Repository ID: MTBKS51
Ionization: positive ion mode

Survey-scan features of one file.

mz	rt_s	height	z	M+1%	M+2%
466.439	882	2.7e2	-	-	-
454.437	882	2.4e2	-	-	-
270.284	891	2.4e2	-	-	-
454.440	891	3.0e2	-	-	-
282.283	895	5.4e2	-	-	-
621.270	905	2.7e3	1	40	11
620.264	905	9.9e2	-	-	-
182.971	907	2.2e2	-	-	-
454.435	910	2.8e2	-	-	-
480.456	910	4.3e2	-	-	-
456.457	912	2.0e2	-	-	-
478.442	913	3.2e2	-	-	-
504.458	914	3.2e2	-	-	-
468.454	914	3.9e2	-	-	-
466.440	914	3.4e2	-	-	-
482.468	915	4.2e2	-	-	-
614.525	915	2.1e2	-	-	-
111.019	916	9.5e2	-	-	-
112.019	916	5.7e2	-	-	-
100.512	916	3.5e2	-	-	-
139.993	916	3.3e2	-	-	-
483.475	916	2.0e2	-	-	-
516.458	917	2.2e2	-	-	-
464.425	918	2.4e2	-	-	-
509.488	918	2.6e2	-	-	-
371.106	918	2.0e2	-	-	-
593.278	919	4.9e2	1	41	-
504.454	919	3.1e2	-	-	-
584.506	920	2.0e2	-	-	-
184.991	920	3.2e2	1	11	-
470.473	922	2.6e2	-	-	-
493.460	922	2.1e2	-	-	-
542.466	922	2.0e2	-	-	-
111.526	923	2.0e2	-	-	-
516.455	924	2.2e2	-	-	-
452.422	924	2.6e2	-	-	-
622.628	925	2.2e2	-	-	-
482.468	925	5.0e2	-	-	-
492.456	925	4.2e2	-	-	-
518.470	925	3.7e2	-	-	-
494.473	926	5.4e2	-	-	-
440.396	926	2.6e2	-	-	-
553.554	927	2.1e2	-	-	-
508.488	928	6.4e2	-	-	-
556.477	928	2.3e2	-	-	-
484.487	930	3.0e2	-	-	-
497.489	930	2.3e2	-	-	-
602.564	931	2.2e2	-	-	-
584.523	931	2.2e2	-	-	-
542.472	931	2.0e2	-	-	-
490.439	932	2.6e2	-	-	-
483.472	934	2.1e2	-	-	-
496.487	935	5.3e2	-	-	-
570.490	935	2.7e2	1	57	-
520.488	935	5.5e2	-	-	-
506.473	935	5.0e2	-	-	-
526.533	935	3.9e2	-	-	-
577.552	935	2.2e2	-	-	-
544.486	936	2.8e2	-	-	-
522.502	936	6.6e2	-	-	-
528.439	936	2.6e2	-	-	-
600.548	936	2.3e2	-	-	-
512.518	938	3.7e2	-	-	-
440.393	938	2.7e2	-	-	-
511.506	938	2.7e2	-	-	-
481.457	939	2.2e2	-	-	-
584.513	940	2.0e2	-	-	-
454.434	941	2.4e2	-	-	-
570.494	942	2.6e2	-	-	-
574.534	943	4.6e2	-	-	-
586.529	943	3.0e2	-	-	-
524.518	943	6.1e2	1	46	-
628.578	943	2.1e2	1	52	-
534.502	944	6.1e2	-	-	-
507.470	944	2.6e2	-	-	-
572.512	944	3.8e2	-	-	-
556.476	944	2.3e2	-	-	-
537.521	945	3.4e2	-	-	-
509.485	945	3.0e2	-	-	-
533.488	945	2.4e2	-	-	-
546.503	945	4.5e2	-	-	-
558.503	945	3.1e2	-	-	-
610.622	945	2.2e2	-	-	-
523.504	946	3.5e2	-	-	-
510.503	947	6.0e2	-	-	-
470.472	947	2.5e2	-	-	-
536.518	947	6.9e2	-	-	-
562.533	947	6.3e2	-	-	-
560.517	947	4.6e2	1	55	-
614.538	947	3.3e2	-	-	-
552.548	948	6.3e2	1	48	-
395.224	948	2.9e2	1	28	62
495.471	948	2.7e2	-	-	-
596.607	948	2.4e2	-	-	-
483.474	948	2.0e2	-	-	-
559.500	948	2.0e2	-	-	-
479.440	948	2.0e2	-	-	-
538.532	948	6.5e2	1	47	-
548.517	948	6.0e2	-	-	-
572.501	949	4.0e2	-	-	-
